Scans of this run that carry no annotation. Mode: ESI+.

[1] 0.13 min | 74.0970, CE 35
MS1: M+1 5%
74.0971  999
74.0606  60

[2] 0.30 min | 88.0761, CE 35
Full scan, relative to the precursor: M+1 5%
88.0762  999
70.0658  230
68.0756  13
82.0715  12
60.9607  11

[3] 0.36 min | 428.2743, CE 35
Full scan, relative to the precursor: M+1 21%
193.1336  999
94.3593  623
101.1607  581
358.7804  577
248.5807  576
84.7391  559
71.4719  525
76.3029  481
59.7507  460
55.7767  437

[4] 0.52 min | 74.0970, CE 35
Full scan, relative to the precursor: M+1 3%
74.0971  999
74.0606  95

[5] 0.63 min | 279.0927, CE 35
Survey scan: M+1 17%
279.0931  999
219.0573  258
149.0237  142
84.9687  41
88.8612  32

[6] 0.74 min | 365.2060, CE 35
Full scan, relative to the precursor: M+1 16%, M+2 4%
193.1336  999
103.0393  47

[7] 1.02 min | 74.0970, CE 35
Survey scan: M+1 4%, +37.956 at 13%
74.0970  999
61.3046  23
71.5075  19
56.4861  17

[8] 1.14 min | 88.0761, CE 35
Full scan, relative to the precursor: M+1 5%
88.0762  999
70.0658  262

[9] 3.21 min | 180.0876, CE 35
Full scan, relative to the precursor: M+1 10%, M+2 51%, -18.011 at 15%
180.0881  999
110.0353  57
88.9242  45
86.8747  41
56.9060  35

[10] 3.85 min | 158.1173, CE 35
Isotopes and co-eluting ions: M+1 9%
158.1175  999
58.0655  6

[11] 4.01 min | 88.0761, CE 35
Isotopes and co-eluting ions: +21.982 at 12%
72.0815  999
70.0657  64

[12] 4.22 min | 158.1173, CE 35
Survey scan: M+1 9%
158.1175  999
58.0657  6

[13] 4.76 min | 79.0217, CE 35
79.0218  999
63.9984  462
61.0114  189
62.0192  51
62.9906  24

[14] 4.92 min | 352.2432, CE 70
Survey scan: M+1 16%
118.0865  999
58.0659  64
59.0737  44

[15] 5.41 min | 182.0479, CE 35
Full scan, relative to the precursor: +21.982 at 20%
110.0718  999
156.0773  478
82.3811  295
160.8744  262

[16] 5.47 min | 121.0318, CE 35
80.0503  999
81.0704  967
67.0550  667
92.0622  627

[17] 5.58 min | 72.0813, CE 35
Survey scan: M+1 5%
72.0814  999
57.0581  261
56.0503  25

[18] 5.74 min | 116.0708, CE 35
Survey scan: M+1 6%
70.0658  999
116.0708  294

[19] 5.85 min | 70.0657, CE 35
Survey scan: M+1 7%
70.0657  999
68.0502  18

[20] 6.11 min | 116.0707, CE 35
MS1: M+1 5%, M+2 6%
70.0658  999
116.0709  299

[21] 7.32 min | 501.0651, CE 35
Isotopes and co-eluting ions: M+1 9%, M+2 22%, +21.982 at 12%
126.0220  999

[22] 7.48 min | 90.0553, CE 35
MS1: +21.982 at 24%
72.0814  999
90.0556  49
70.0658  48

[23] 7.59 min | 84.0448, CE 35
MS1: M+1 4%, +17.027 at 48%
84.0449  999
56.0502  77

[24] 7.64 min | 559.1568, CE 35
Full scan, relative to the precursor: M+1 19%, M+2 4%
212.0950  999

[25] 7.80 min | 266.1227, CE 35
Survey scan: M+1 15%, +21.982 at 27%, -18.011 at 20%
136.0620  999
106.0502  523
206.9690  223
90.0152  203

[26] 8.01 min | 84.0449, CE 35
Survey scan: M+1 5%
84.0449  999
56.0502  69

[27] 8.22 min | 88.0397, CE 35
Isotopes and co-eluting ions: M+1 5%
72.0814  999
70.0657  95

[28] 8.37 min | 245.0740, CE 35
70.0658  999
245.0738  126

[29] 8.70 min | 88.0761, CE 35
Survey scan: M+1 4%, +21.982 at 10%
72.0814  999
70.0656  56

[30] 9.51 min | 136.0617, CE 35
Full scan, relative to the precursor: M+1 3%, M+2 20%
136.0618  999
67.0792  17

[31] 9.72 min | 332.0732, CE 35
244.1331  999
108.6866  433
242.0427  432
260.4994  430
86.5000  414
180.9310  405
128.4811  400
67.2679  371
89.5135  369
84.5052  369

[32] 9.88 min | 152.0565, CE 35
126.0919  999
81.0703  354
109.0651  286
59.0735  285
58.0662  259

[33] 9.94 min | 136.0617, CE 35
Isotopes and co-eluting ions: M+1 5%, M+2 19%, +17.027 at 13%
136.0618  999
118.1565  29

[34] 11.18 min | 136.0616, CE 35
136.0618  999
68.8784  45
81.1078  40

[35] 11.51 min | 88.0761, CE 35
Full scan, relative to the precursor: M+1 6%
88.0762  999
70.0658  261

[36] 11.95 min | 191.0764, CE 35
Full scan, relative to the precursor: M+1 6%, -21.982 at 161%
191.0766  999
84.0813  116
130.0860  63
147.1123  13
120.8621  10

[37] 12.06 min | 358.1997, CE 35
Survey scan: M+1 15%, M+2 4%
212.0950  999

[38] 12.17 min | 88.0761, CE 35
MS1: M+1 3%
88.0762  999
70.0658  316

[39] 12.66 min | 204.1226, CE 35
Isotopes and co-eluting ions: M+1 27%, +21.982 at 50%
85.0289  999
101.0177  157
132.0618  121
73.0090  118

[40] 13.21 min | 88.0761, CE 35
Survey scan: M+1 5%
88.0762  999
70.0658  240

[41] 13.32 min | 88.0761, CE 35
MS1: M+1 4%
72.0814  999
70.0658  78

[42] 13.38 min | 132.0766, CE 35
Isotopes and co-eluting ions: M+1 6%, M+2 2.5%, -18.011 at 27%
90.0553  999
132.0767  856
86.0605  180
86.0970  150
91.0543  132

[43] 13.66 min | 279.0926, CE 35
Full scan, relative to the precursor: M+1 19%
279.0931  999
219.0571  263
149.0239  158
268.1518  30
72.8916  23

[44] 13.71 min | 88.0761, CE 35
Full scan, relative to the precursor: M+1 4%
88.0762  999
70.0658  274

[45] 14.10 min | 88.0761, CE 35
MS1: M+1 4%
88.0762  999
70.0658  251
72.9983  12
54.9524  11
71.0607  11

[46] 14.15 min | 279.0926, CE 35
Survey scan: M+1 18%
279.0930  999
219.0573  432
149.0234  200
138.8294  37

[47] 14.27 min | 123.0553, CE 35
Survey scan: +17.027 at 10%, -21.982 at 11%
123.0557  999
92.9185  100

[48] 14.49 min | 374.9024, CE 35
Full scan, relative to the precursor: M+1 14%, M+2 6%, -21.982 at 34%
91.2360  999
338.8846  707
320.3569  594
197.6704  588
324.4538  576
233.2580  546

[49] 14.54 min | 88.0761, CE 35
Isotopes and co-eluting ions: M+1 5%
88.0762  999
70.0657  227

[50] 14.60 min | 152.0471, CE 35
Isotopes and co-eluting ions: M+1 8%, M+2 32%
152.0470  999
59.0737  197
58.0659  121
131.9286  53

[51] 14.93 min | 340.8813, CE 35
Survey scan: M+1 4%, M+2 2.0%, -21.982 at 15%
128.9536  999

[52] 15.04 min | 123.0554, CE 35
123.0555  999
61.7190  74
71.6558  74
58.7227  71
57.1069  63

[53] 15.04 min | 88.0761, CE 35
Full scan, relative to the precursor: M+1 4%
88.0762  999
70.0658  252

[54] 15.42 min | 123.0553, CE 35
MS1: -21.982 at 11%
123.0555  999
81.0706  124

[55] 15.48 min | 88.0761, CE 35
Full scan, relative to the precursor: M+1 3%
88.0762  999
70.0658  239
55.9323  11

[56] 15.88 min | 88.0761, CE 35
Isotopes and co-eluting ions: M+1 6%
88.0762  999
70.0658  254

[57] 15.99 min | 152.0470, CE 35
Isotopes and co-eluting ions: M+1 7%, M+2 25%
152.0472  999
59.0737  178
58.0658  130
108.8879  50
125.0811  49
67.0152  47

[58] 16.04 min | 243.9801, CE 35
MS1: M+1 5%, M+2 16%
151.0504  999
106.9016  940
162.0051  733
164.9316  723

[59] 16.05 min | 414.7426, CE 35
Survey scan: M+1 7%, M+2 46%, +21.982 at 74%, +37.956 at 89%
176.8753  999
91.2358  43

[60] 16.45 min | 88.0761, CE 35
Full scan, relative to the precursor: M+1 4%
88.0762  999
70.0658  229
75.9349  10

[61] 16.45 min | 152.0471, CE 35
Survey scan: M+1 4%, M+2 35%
152.0473  999
59.0737  210
58.0659  160
113.9363  51

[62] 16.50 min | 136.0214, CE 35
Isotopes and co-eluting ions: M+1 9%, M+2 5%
136.0216  999
106.0409  37

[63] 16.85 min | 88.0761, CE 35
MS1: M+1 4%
88.0761  999
70.0657  270

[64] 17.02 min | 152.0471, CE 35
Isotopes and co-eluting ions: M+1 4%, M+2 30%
152.0472  999
59.0736  205
58.0659  139
124.0746  54
65.0583  47

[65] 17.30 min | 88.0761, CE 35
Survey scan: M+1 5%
88.0762  999
70.0658  224
52.0779  10

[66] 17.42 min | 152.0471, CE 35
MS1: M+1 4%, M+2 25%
152.0472  999
58.0659  183
59.0737  182
52.9543  49

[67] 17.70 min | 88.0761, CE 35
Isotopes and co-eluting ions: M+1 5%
88.0762  999
70.0658  239
72.9984  13

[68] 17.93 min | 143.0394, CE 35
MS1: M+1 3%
120.0237  999
143.0396  899
97.0081  181
102.0134  79

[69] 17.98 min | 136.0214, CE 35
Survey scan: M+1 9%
136.0215  999
85.9443  32
64.9432  28

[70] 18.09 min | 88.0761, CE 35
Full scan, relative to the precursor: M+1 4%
88.0762  999
70.0658  266

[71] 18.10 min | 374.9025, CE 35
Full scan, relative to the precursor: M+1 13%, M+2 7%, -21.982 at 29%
338.8822  999
118.9058  522
310.3594  514
161.1324  473
141.0002  463
154.9112  462
71.0100  443

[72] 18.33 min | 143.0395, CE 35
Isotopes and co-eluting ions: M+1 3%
120.0238  999
143.0396  926
97.0080  158

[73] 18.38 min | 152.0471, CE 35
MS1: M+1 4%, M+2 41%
152.0471  999
58.0659  152
59.0736  143
145.1345  48

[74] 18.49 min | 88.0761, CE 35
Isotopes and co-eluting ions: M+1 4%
88.0762  999
70.0658  214
83.0024  10

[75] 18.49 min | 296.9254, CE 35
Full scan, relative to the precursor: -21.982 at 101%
278.9151  999
296.9274  269
91.2339  128
198.5240  109
91.1621  91
62.6945  84

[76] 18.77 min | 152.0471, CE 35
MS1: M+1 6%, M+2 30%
152.0473  999
59.0736  195
58.0658  126

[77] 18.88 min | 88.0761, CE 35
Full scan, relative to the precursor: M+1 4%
88.0762  999
70.0658  241
72.9990  12
59.9369  11

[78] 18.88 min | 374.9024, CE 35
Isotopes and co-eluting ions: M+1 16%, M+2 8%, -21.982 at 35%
338.8829  999
214.2452  556
150.0444  521
74.0234  459

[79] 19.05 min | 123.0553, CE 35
123.0553  999
81.0704  263
66.0092  127

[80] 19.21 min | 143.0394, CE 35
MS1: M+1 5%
120.0237  999
143.0394  835
97.0079  158

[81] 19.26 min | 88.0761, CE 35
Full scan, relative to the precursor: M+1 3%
88.0761  999
70.0657  225
74.0716  10

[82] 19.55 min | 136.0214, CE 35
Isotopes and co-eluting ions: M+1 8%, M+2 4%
136.0215  999
86.1158  45
128.9297  41

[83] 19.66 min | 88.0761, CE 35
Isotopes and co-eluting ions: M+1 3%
88.0762  999
70.0658  301

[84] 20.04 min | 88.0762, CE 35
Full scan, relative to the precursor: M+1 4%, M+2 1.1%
88.0762  999
70.0658  200
57.9803  10

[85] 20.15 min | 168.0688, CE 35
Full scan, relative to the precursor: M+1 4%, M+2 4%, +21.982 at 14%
168.0689  999
123.0114  175
100.7838  59
99.7830  57
118.5359  56
80.6750  52
96.8735  51
101.2332  50
101.1637  50

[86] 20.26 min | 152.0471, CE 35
152.0474  999
59.0737  225
58.0659  152
65.0411  51
57.0228  50

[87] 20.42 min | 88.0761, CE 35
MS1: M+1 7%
88.0762  999
70.0658  246

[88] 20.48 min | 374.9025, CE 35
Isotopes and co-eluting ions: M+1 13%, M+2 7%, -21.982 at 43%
338.8848  999
260.9836  487
132.0161  434
79.9975  395

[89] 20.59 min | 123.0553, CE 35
123.0555  999
81.0704  215

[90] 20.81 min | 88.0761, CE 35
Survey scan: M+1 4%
88.0762  999
70.0658  269

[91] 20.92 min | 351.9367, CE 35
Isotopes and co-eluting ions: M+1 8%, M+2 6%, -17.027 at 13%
91.2350  999
75.1572  836
262.8338  777
61.5563  769
50.9787  760
259.1449  755
58.7941  713
58.7140  692
53.6556  687
51.8188  597

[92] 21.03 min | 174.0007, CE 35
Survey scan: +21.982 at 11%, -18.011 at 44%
174.0016  999
160.3933  299
80.1338  276
57.1058  240
54.4034  232
62.5540  232

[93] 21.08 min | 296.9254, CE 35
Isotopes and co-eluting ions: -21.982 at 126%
278.9148  999
296.9273  273
260.9051  125
239.1192  85

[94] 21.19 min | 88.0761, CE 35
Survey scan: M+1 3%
88.0762  999
70.0658  302

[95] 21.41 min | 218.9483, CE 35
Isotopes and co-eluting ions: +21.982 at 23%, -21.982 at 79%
218.9489  999
150.1958  209
142.9550  181
174.0022  180

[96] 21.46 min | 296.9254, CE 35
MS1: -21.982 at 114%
278.9153  999
296.9280  306
127.4878  77
214.8944  74
147.3218  65
60.3996  63

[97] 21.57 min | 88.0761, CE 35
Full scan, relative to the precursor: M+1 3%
88.0762  999
70.0658  263

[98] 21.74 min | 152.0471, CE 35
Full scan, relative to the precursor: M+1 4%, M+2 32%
152.0473  999
58.0658  190
59.0737  132

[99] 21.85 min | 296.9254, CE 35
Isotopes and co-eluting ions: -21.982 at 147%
278.9158  999
296.9269  283
239.1193  97
102.9267  81

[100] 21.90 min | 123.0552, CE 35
123.0555  999
81.0702  189
95.0859  147
80.0500  126
65.9263  112

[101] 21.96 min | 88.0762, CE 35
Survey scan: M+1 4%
88.0762  999
70.0658  257

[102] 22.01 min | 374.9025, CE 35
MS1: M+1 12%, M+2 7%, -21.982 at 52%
143.9020  999
169.5113  925
314.7250  869
56.3647  839

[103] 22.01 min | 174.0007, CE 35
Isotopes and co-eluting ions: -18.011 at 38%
174.0009  999
93.1195  158
115.0557  153

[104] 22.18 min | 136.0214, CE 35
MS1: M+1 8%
136.0216  999
91.0549  33

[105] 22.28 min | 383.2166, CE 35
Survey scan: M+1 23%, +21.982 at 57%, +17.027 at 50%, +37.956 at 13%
193.1336  999
313.1760  64

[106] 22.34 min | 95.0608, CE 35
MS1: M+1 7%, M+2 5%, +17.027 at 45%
95.0608  999
68.0502  154
67.0550  54
54.0036  10
74.9484  10

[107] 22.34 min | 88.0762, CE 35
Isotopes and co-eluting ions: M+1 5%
88.0762  999
70.0658  244

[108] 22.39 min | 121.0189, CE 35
81.0706  999
95.0860  737
61.9802  553

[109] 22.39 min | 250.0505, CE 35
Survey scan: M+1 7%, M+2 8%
160.9672  999
250.0490  845
240.7253  355
86.0455  288

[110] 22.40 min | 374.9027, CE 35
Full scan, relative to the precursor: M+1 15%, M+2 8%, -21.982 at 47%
338.8824  999
91.2372  746
159.9763  650
85.4421  461

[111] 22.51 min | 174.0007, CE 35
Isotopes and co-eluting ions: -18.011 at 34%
174.0008  999
116.1907  215
74.2788  171
91.2373  166
82.4562  152
63.7808  145
67.3384  145
53.3114  138
55.7352  136

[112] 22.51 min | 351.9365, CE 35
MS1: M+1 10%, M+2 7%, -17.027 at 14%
291.7376  999
325.8221  919
57.0241  777
129.0481  738

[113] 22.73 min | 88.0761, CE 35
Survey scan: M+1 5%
88.0762  999
70.0658  253

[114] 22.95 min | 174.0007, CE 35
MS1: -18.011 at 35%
174.0017  999
141.6660  838
163.9078  777
147.5581  712
54.2263  648
95.1405  627
60.4430  585
62.5507  558

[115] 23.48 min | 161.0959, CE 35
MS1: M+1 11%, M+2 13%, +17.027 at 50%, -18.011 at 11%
103.0395  999
99.6551  524
67.9979  474
71.4004  429
61.4571  399
69.3684  389
63.6886  369
59.3285  365

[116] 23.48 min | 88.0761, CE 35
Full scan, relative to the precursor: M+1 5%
88.0762  999
70.0658  248
72.7080  11

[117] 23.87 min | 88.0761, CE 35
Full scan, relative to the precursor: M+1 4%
88.0762  999
70.0658  223

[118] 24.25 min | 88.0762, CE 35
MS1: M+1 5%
88.0762  999
70.0658  225

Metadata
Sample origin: Mus musculus
MS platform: Thermo Q Exactive Orbitrap
Preparation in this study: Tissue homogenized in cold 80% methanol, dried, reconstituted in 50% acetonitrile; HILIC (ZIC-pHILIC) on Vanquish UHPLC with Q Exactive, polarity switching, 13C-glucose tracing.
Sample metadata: material: placenta; method: HILIC, polarity switching, 13C-glucose tracing; genotype: wild type; chromatography: HILIC; SeQuant ZIC-HILIC (150 x 2.1mm,5um)
Project: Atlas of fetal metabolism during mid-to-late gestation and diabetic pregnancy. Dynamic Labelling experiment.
